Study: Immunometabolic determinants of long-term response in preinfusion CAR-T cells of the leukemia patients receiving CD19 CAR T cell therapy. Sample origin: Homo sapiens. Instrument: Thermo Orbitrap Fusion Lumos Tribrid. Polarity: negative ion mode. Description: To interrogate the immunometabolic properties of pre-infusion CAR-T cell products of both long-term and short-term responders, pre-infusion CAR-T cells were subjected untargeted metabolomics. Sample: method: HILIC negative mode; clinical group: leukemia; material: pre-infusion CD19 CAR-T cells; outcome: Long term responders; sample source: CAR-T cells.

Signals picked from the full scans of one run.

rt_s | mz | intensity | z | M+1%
527 | 97.9739 | 6.5e4 | - | -
527 | 554.7798 | 5.1e4 | - | -
527 | 418.8831 | 4.0e4 | - | -
527 | 88.0151 | 2.9e4 | - | -
528 | 178.9403 | 2.1e5 | - | -
528 | 326.9889 | 1.3e5 | - | -
528 | 272.0889 | 8.4e4 | - | -
528 | 376.9267 | 6.6e4 | - | -
528 | 260.9390 | 6.5e4 | - | -
528 | 280.8477 | 3.4e4 | - | -
529 | 194.9602 | 7.9e4 | - | -
529 | 177.9400 | 4.2e4 | - | -
529 | 116.9830 | 4.2e4 | - | -
529 | 218.8914 | 3.3e4 | - | -
529 | 134.0361 | 2.9e4 | - | -
529 | 293.9279 | 2.9e4 | - | -
529 | 196.8952 | 3.2e5 | - | -
529 | 610.8005 | 2.7e5 | - | -
529 | 194.9363 | 1.6e5 | - | -
529 | 194.9550 | 1.4e5 | - | -
529 | 294.9277 | 1.2e5 | - | -
529 | 194.9666 | 4.5e4 | - | -
530 | 202.0581 | 2.9e5 | - | -
530 | 201.3520 | 1.6e5 | - | -
530 | 202.8094 | 1.4e5 | - | -
530 | 202.0488 | 1.1e5 | - | -
530 | 89.8136 | 7.8e4 | - | -
530 | 561.7349 | 5.3e4 | - | -
530 | 293.0031 | 5.0e4 | - | -
530 | 414.8871 | 4.3e4 | - | -
530 | 197.8951 | 4.2e4 | - | -
530 | 432.8567 | 4.1e4 | - | -
531 | 296.8948 | 1.2e5 | - | -
531 | 416.8492 | 7.4e4 | - | -
531 | 510.8594 | 1.8e5 | - | -
531 | 96.9606 | 1.1e5 | - | -
531 | 632.7827 | 5.9e4 | - | -
531 | 316.9097 | 5.1e4 | - | -
531 | 652.7574 | 5.1e4 | - | -
531 | 336.8762 | 4.7e4 | - | -
531 | 398.8861 | 4.5e4 | - | -
532 | 436.8281 | 2.8e5 | 1 | 6
532 | 114.0276 | 2.3e5 | - | -
532 | 534.8052 | 1.5e5 | - | -
532 | 474.8130 | 1.2e5 | - | -
532 | 312.9425 | 1.1e5 | - | -
532 | 446.8203 | 7.0e4 | - | -
532 | 232.9023 | 5.1e4 | - | -
533 | 241.0119 | 2.0e5 | - | -
533 | 273.0380 | 1.6e5 | - | -
533 | 316.9675 | 1.1e5 | - | -
533 | 338.9889 | 5.6e4 | - | -
533 | 218.9327 | 3.6e4 | - | -
533 | 444.8199 | 9.1e4 | - | -
533 | 474.9692 | 4.4e4 | - | -
534 | 96.9605 | 1.7e5 | - | -
534 | 300.0490 | 1.3e5 | - | -
534 | 131.0350 | 7.5e4 | - | -
534 | 346.8429 | 7.4e4 | - | -
534 | 279.0151 | 4.6e4 | - | -
534 | 348.8433 | 4.5e4 | - | -
534 | 428.8470 | 4.3e4 | - | -
534 | 238.8997 | 4.1e4 | - | -
534 | 398.0260 | 3.8e4 | - | -
534 | 312.8599 | 3.0e4 | - | -
534 | 124.1220 | 2.2e5 | - | -
534 | 181.0385 | 2.1e5 | - | -
534 | 258.9501 | 4.0e4 | - | -
535 | 202.0550 | 2.0e5 | - | -
535 | 115.0037 | 1.6e5 | - | -
536 | 184.9854 | 4.1e4 | - | -
536 | 392.8576 | 3.6e4 | - | -
536 | 294.8805 | 3.2e4 | - | -
536 | 113.0214 | 2.4e5 | - | -
536 | 202.0455 | 1.6e5 | - | -
536 | 88.0404 | 1.4e5 | - | -
536 | 318.8767 | 1.4e5 | - | -
536 | 202.0383 | 1.1e5 | - | -
536 | 202.1160 | 1.0e5 | - | -
536 | 539.9806 | 8.4e4 | - | -
536 | 374.8467 | 7.7e4 | - | -
536 | 212.9806 | 6.3e4 | - | -
536 | 89.8136 | 5.8e4 | - | -
536 | 343.9948 | 5.5e4 | - | -
536 | 152.9596 | 4.5e4 | - | -
536 | 637.9583 | 3.7e4 | - | -
536 | 330.8698 | 3.4e4 | - | -
536 | 372.8580 | 3.0e4 | - | -
537 | 434.8644 | 2.3e5 | - | -
537 | 442.0036 | 1.8e5 | - | -
537 | 230.0069 | 7.7e4 | - | -
537 | 195.0534 | 7.1e4 | - | -
537 | 298.9313 | 5.6e4 | - | -
537 | 156.9364 | 4.8e4 | - | -
537 | 382.5509 | 3.4e4 | - | -
537 | 304.0609 | 3.3e4 | - | -
537 | 476.8200 | 3.0e4 | - | -
537 | 556.7867 | 2.9e4 | - | -
537 | 112.9993 | 3.1e5 | - | -
537 | 124.1220 | 2.5e5 | - | -
537 | 131.0349 | 7.4e4 | - | -
537 | 247.0934 | 6.1e4 | - | -
537 | 237.9024 | 5.7e4 | - | -
537 | 554.8230 | 5.4e4 | - | -
537 | 251.9892 | 5.4e4 | - | -
537 | 212.9105 | 4.9e4 | - | -
537 | 243.8636 | 4.6e4 | - | -
537 | 183.1027 | 3.4e4 | - | -
537 | 564.7787 | 3.2e4 | - | -
537 | 306.9447 | 2.9e4 | - | -
538 | 252.9242 | 2.2e5 | - | -
538 | 276.8952 | 1.2e5 | - | -
538 | 291.0834 | 9.5e4 | - | -
538 | 168.9906 | 7.4e4 | - | -
538 | 466.8017 | 6.5e4 | - | -
538 | 258.0386 | 4.0e4 | - | -
538 | 330.9014 | 3.8e4 | - | -
538 | 201.0257 | 3.6e4 | - | -
538 | 252.9520 | 3.3e4 | - | -
538 | 308.8873 | 3.3e4 | - | -
538 | 303.0836 | 3.2e4 | - | -
538 | 199.0239 | 3.2e4 | - | -
538 | 652.8017 | 3.1e4 | - | -
539 | 88.0040 | 2.2e5 | - | -
539 | 312.8911 | 1.1e5 | - | -
539 | 315.8796 | 4.6e4 | - | -
539 | 396.8538 | 3.4e4 | - | -
539 | 235.9130 | 3.2e4 | - | -
539 | 246.9504 | 2.9e4 | - | -
539 | 91.0302 | 1.5e5 | - | -
539 | 456.8464 | 8.4e4 | - | -
539 | 191.0280 | 7.8e4 | - | -
539 | 579.9868 | 6.2e4 | - | -
539 | 254.9587 | 3.6e4 | - | -
539 | 677.9639 | 3.4e4 | - | -
539 | 558.0060 | 3.4e4 | - | -
539 | 368.8248 | 3.0e4 | - | -
539 | 191.0334 | 2.9e4 | - | -
540 | 114.0276 | 2.9e5 | - | -
540 | 482.0097 | 1.7e5 | 1 | 18
540 | 384.0328 | 8.9e4 | - | -
540 | 601.9690 | 3.3e4 | - | -
540 | 460.0280 | 2.2e5 | 1 | 14
540 | 98.9739 | 1.1e5 | - | -
541 | 356.9996 | 1.5e5 | - | -
541 | 191.0097 | 5.5e4 | - | -
541 | 195.0366 | 5.3e4 | - | -
541 | 423.0549 | 5.6e4 | - | -
541 | 378.9813 | 5.0e4 | - | -
542 | 325.0777 | 2.2e5 | - | -
542 | 166.9752 | 1.3e5 | - | -
542 | 102.0197 | 9.6e4 | - | -
542 | 185.1186 | 5.8e4 | - | -
542 | 334.1261 | 5.8e4 | - | -
542 | 357.9473 | 4.2e4 | - | -
542 | 113.0214 | 2.6e5 | - | -
542 | 201.6865 | 2.1e5 | - | -
542 | 478.0663 | 1.7e5 | - | -
542 | 597.0225 | 1.5e5 | - | -
542 | 201.6809 | 1.4e5 | - | -
542 | 175.0248 | 1.4e5 | - | -
542 | 103.0037 | 1.3e5 | - | -
542 | 575.0403 | 1.3e5 | - | -
542 | 429.0584 | 1.0e5 | - | -
542 | 131.0350 | 9.4e4 | - | -
542 | 232.9247 | 8.7e4 | - | -
542 | 673.0177 | 8.0e4 | - | -
542 | 577.0041 | 7.1e4 | - | -
542 | 720.1637 | 7.0e4 | - | -
542 | 399.0602 | 6.8e4 | - | -
542 | 222.0150 | 5.4e4 | - | -
542 | 497.0377 | 5.2e4 | - | -
542 | 123.0564 | 3.8e4 | - | -
542 | 139.0514 | 3.6e4 | - | -
543 | 111.0201 | 3.0e5 | - | -
543 | 197.0494 | 2.4e5 | - | -
543 | 88.0040 | 2.4e5 | - | -
543 | 121.0296 | 2.0e5 | - | -
543 | 112.0152 | 1.5e5 | - | -
543 | 179.0382 | 1.1e5 | - | -
543 | 553.0588 | 1.0e5 | - | -
543 | 191.0301 | 7.8e4 | - | -
543 | 525.0864 | 7.1e4 | - | -
543 | 112.0122 | 5.6e4 | - | -
543 | 288.9959 | 5.0e4 | - | -
543 | 176.0283 | 4.9e4 | - | -
543 | 123.0199 | 3.4e4 | - | -
544 | 202.0993 | 3.1e5 | - | -
544 | 202.0408 | 2.4e5 | - | -
544 | 178.2908 | 1.6e5 | - | -
544 | 201.0712 | 1.5e5 | - | -
544 | 116.0354 | 1.3e5 | - | -
544 | 289.0680 | 1.1e5 | - | -
544 | 199.0203 | 1.1e5 | - | -
544 | 723.2036 | 9.9e4 | 1 | 32
544 | 89.8135 | 9.0e4 | - | -
544 | 89.0213 | 5.3e4 | - | -
544 | 739.1632 | 4.0e4 | - | -
544 | 279.3760 | 3.9e4 | - | -
544 | 133.0021 | 3.8e4 | - | -
544 | 722.2062 | 3.4e4 | - | -
544 | 202.4742 | 3.1e5 | 3 | 53
544 | 201.3517 | 1.8e5 | - | -
544 | 95.0251 | 1.5e5 | - | -
544 | 271.0574 | 1.1e5 | - | -
544 | 124.0040 | 3.1e4 | - | -
545 | 202.0485 | 3.0e5 | - | -
545 | 287.9943 | 2.9e5 | - | -
545 | 439.1074 | 2.5e5 | 1 | 18
545 | 202.0531 | 2.3e5 | - | -
545 | 112.0152 | 1.9e5 | - | -
545 | 617.1350 | 1.8e5 | 1 | 18
545 | 91.0302 | 1.5e5 | - | -
545 | 89.2777 | 1.3e5 | - | -
545 | 173.0091 | 1.1e5 | - | -
545 | 457.0288 | 4.9e4 | - | -
545 | 136.9912 | 4.6e4 | - | -
545 | 79.4705 | 3.6e4 | - | -
545 | 88.0483 | 3.5e4 | - | -
545 | 201.6821 | 2.5e5 | - | -
545 | 89.2759 | 1.4e5 | - | -
545 | 132.0382 | 4.7e4 | - | -
545 | 647.1456 | 4.6e4 | - | -
545 | 89.5283 | 3.1e4 | - | -
545 | 144.0303 | 3.0e4 | - | -
546 | 355.0890 | 3.3e5 | - | -
546 | 498.1234 | 1.1e5 | - | -
546 | 411.0235 | 6.5e4 | - | -
546 | 358.0336 | 6.5e4 | - | -
546 | 136.9647 | 3.8e4 | - | -
546 | 509.0007 | 3.6e4 | - | -
546 | 123.0089 | 3.1e4 | - | -
546 | 115.0311 | 3.1e4 | - | -
547 | 289.0331 | 2.5e5 | - | -
547 | 193.0243 | 1.6e5 | - | -
547 | 98.0248 | 1.2e5 | - | -
547 | 520.1054 | 1.0e5 | - | -
547 | 131.0827 | 9.9e4 | - | -
547 | 232.9522 | 9.4e4 | - | -
547 | 479.0666 | 4.1e4 | - | -
547 | 252.9520 | 6.1e4 | - | -
547 | 191.0097 | 5.5e4 | - | -
547 | 212.9709 | 5.2e4 | - | -
548 | 112.9993 | 2.9e5 | - | -
548 | 201.6820 | 1.7e5 | - | -
548 | 178.2942 | 1.0e5 | - | -
548 | 199.0224 | 4.9e4 | - | -
548 | 428.0271 | 3.6e4 | - | -
548 | 293.0634 | 2.9e4 | - | -
548 | 214.9428 | 2.9e4 | - | -
548 | 325.0347 | 1.1e5 | - | -
548 | 156.0778 | 2.9e4 | - | -
549 | 91.0302 | 1.5e5 | - | -
549 | 290.9679 | 5.7e4 | - | -
549 | 461.0784 | 3.8e4 | - | -
549 | 88.0149 | 3.0e4 | - | -
550 | 73.0295 | 1.8e5 | - | -
550 | 184.9858 | 1.8e5 | - | -
550 | 131.0350 | 9.7e4 | - | -
550 | 360.0351 | 3.9e4 | - | -
550 | 88.0040 | 2.3e5 | - | -
550 | 628.0569 | 1.6e5 | 1 | 22
550 | 302.5337 | 7.3e4 | - | -
550 | 177.0343 | 5.6e4 | - | -
550 | 726.0351 | 4.9e4 | - | -
551 | 218.0309 | 4.0e4 | - | -
551 | 191.0331 | 3.2e4 | - | -
551 | 455.9250 | 2.8e4 | - | -
552 | 85.0043 | 3.0e5 | - | -
552 | 234.9137 | 2.5e5 | - | -
552 | 259.9705 | 2.2e5 | - | -
552 | 252.9242 | 2.0e5 | - | -
552 | 145.0983 | 1.9e5 | - | -
552 | 236.9026 | 1.8e5 | - | -
552 | 292.9235 | 1.4e5 | - | -
552 | 467.0353 | 1.4e5 | - | -
552 | 175.0248 | 1.2e5 | - | -
552 | 565.0119 | 1.1e5 | - | -
552 | 314.8801 | 1.0e5 | - | -
552 | 217.9892 | 9.3e4 | - | -
552 | 312.8910 | 8.7e4 | - | -
552 | 357.9477 | 8.3e4 | - | -
552 | 244.1416 | 8.2e4 | - | -
552 | 222.0149 | 8.0e4 | - | -
552 | 276.8951 | 7.8e4 | - | -
552 | 334.8797 | 7.7e4 | - | -
552 | 412.8825 | 7.0e4 | - | -
552 | 356.9997 | 6.4e4 | - | -
552 | 158.9254 | 6.2e4 | - | -
552 | 409.0755 | 5.6e4 | - | -
552 | 219.9777 | 4.2e4 | - | -
552 | 278.9496 | 4.0e4 | - | -
552 | 317.0577 | 3.8e4 | - | -
552 | 258.9500 | 3.8e4 | - | -
552 | 363.0348 | 3.6e4 | - | -
552 | 662.9897 | 3.6e4 | - | -
552 | 586.9941 | 3.5e4 | - | -
552 | 356.8616 | 3.5e4 | - | -
552 | 294.8804 | 3.0e4 | - | -
552 | 314.9055 | 3.1e5 | - | -
552 | 613.1407 | 3.0e5 | 1 | 25
552 | 322.0447 | 1.4e5 | - | -
552 | 202.1058 | 1.2e5 | - | -
552 | 379.9297 | 5.8e4 | - | -
552 | 296.8696 | 4.7e4 | - | -
552 | 378.9818 | 4.5e4 | - | -
552 | 233.0778 | 4.1e4 | - | -
552 | 378.0125 | 3.4e4 | - | -
552 | 372.8578 | 3.1e4 | - | -
552 | 330.9015 | 2.9e4 | - | -
552 | 178.9401 | 2.9e4 | - | -
553 | 202.0580 | 2.1e5 | - | -
553 | 202.1182 | 5.4e4 | - | -
553 | 196.9509 | 4.1e4 | - | -
554 | 85.0044 | 3.0e5 | - | -
554 | 198.9839 | 1.8e5 | - | -
554 | 116.0255 | 1.7e5 | - | -
554 | 240.0512 | 1.2e5 | - | -
555 | 337.0824 | 2.4e5 | - | -
555 | 280.0356 | 1.8e5 | - | -
555 | 110.0248 | 1.1e5 | - | -
555 | 191.0117 | 5.2e4 | - | -
555 | 535.0378 | 3.9e4 | - | -
555 | 246.9503 | 3.9e4 | - | -
555 | 342.0440 | 3.5e4 | - | -
555 | 272.0888 | 3.5e4 | - | -
555 | 112.9373 | 1.3e5 | - | -
555 | 91.0301 | 1.2e5 | - | -
555 | 196.9767 | 5.0e4 | - | -
555 | 204.0142 | 4.5e4 | - | -
555 | 189.0515 | 3.3e4 | - | -
556 | 399.9947 | 2.9e4 | - | -
556 | 336.8874 | 2.3e5 | - | -
556 | 201.0260 | 7.6e4 | - | -
556 | 265.9288 | 7.4e4 | - | -
556 | 434.8641 | 6.5e4 | - | -
556 | 319.0437 | 5.2e4 | - | -
556 | 373.0987 | 4.0e4 | - | -
556 | 176.9434 | 4.0e4 | - | -
556 | 195.0585 | 3.6e4 | - | -
556 | 210.9626 | 2.9e4 | - | -
557 | 275.0884 | 3.1e5 | 1 | 13
557 | 242.0799 | 3.1e5 | - | -
557 | 112.9993 | 2.9e5 | - | -
557 | 202.0464 | 1.2e5 | - | -
557 | 195.0555 | 8.0e4 | - | -
557 | 202.1089 | 7.0e4 | - | -
557 | 318.8768 | 6.7e4 | - | -
557 | 175.9464 | 6.3e4 | - | -
557 | 202.1151 | 5.9e4 | - | -
557 | 89.8135 | 3.7e4 | - | -
557 | 94.9807 | 1.5e5 | - | -
557 | 131.0350 | 8.5e4 | - | -
557 | 236.9781 | 4.0e4 | - | -
558 | 202.0494 | 8.2e4 | - | -
559 | 587.0302 | 1.4e5 | - | -
559 | 202.4773 | 2.8e4 | - | -
559 | 455.0717 | 2.1e5 | 1 | 17
559 | 91.0302 | 1.4e5 | - | -
559 | 238.9008 | 8.7e4 | - | -
559 | 98.9643 | 8.6e4 | - | -
559 | 336.8776 | 6.0e4 | - | -
559 | 685.0066 | 5.3e4 | - | -
559 | 178.9633 | 5.0e4 | - | -
559 | 200.9454 | 4.2e4 | - | -
559 | 196.9237 | 4.0e4 | - | -
559 | 371.0831 | 3.4e4 | - | -
559 | 259.9611 | 3.0e4 | - | -
560 | 174.9375 | 2.7e5 | - | -
560 | 216.9188 | 2.5e5 | - | -
560 | 216.9093 | 1.2e5 | - | -
560 | 79.9573 | 1.0e5 | - | -
560 | 254.9040 | 7.6e4 | - | -
560 | 97.9595 | 7.2e4 | - | -
560 | 265.9193 | 6.9e4 | - | -
560 | 252.9423 | 5.2e4 | - | -
560 | 314.8958 | 4.4e4 | - | -
560 | 377.0342 | 3.1e4 | - | -
560 | 358.8596 | 3.0e4 | - | -
561 | 462.0671 | 7.9e4 | - | -
561 | 299.0185 | 4.4e4 | - | -
561 | 168.0431 | 2.9e5 | - | -
561 | 98.0247 | 1.3e5 | - | -
561 | 230.5297 | 1.0e5 | 2 | 22
561 | 261.0727 | 5.3e4 | - | -
561 | 294.9934 | 3.7e4 | - | -
562 | 354.0614 | 2.3e5 | 1 | 11
562 | 119.0170 | 2.1e5 | - | -
563 | 402.9950 | 3.1e5 | 1 | 9
563 | 588.0753 | 8.4e4 | - | -
563 | 202.0899 | 3.0e5 | - | -
563 | 114.0276 | 2.9e5 | - | -
563 | 101.0244 | 1.5e5 | - | -
563 | 95.0251 | 1.4e5 | - | -
563 | 202.0582 | 1.2e5 | - | -
563 | 178.2924 | 5.3e4 | - | -
563 | 202.1101 | 4.7e4 | - | -
563 | 154.0623 | 4.0e4 | - | -
563 | 205.2073 | 2.9e4 | - | -
564 | 88.0040 | 2.3e5 | - | -
